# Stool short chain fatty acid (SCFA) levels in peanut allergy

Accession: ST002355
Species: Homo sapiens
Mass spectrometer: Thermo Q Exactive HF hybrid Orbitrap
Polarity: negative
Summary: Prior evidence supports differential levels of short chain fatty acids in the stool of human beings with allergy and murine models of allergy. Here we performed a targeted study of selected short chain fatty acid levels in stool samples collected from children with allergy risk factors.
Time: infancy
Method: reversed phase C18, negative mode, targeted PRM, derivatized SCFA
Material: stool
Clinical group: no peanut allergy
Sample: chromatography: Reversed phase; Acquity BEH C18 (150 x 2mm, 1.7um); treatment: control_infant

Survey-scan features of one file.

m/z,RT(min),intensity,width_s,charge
482.813,6.16,5.9e3,9,-
249.942,6.16,5.4e3,4,-
170.833,6.16,6.9e3,30,-
225.916,6.16,6.7e3,22,-
352.920,6.16,6.2e3,6,-
185.043,6.16,5.8e3,8,-
160.962,6.16,5.6e3,5,-
212.984,6.17,6.1e3,12,-
214.949,6.17,5.7e3,2,-
174.933,6.17,5.5e3,11,-
178.994,6.17,5.4e3,4,-
385.940,6.17,5.4e3,13,-
320.865,6.17,5.3e3,7,-
396.883,6.17,4.9e3,7,-
181.947,6.18,5.7e3,5,-
199.899,6.18,1.4e4,2,-
465.246,6.18,1.0e4,5,-
365.890,6.18,1.0e4,1,-
344.111,6.18,6.9e3,3,-
243.011,6.18,6.2e3,13,-
210.930,6.18,5.7e3,10,-
260.920,6.18,5.5e3,18,-
207.984,6.18,7.5e3,5,-
423.844,6.18,5.4e3,4,-
287.913,6.18,5.1e3,17,-
174.997,6.19,2.3e4,5,-
235.990,6.19,1.6e4,4,-
376.886,6.19,7.0e3,7,-
152.925,6.19,5.8e3,4,-
189.858,6.19,5.6e3,14,-
327.974,6.19,1.2e4,65,-
332.923,6.19,9.5e3,15,-
301.878,6.19,5.0e3,3,-
241.102,6.20,1.2e4,3,-
199.899,6.20,1.0e4,4,-
366.888,6.20,7.8e3,14,-
295.051,6.20,7.4e3,2,-
390.875,6.20,6.1e3,6,-
219.863,6.20,5.8e3,12,-
194.966,6.20,4.9e3,5,-
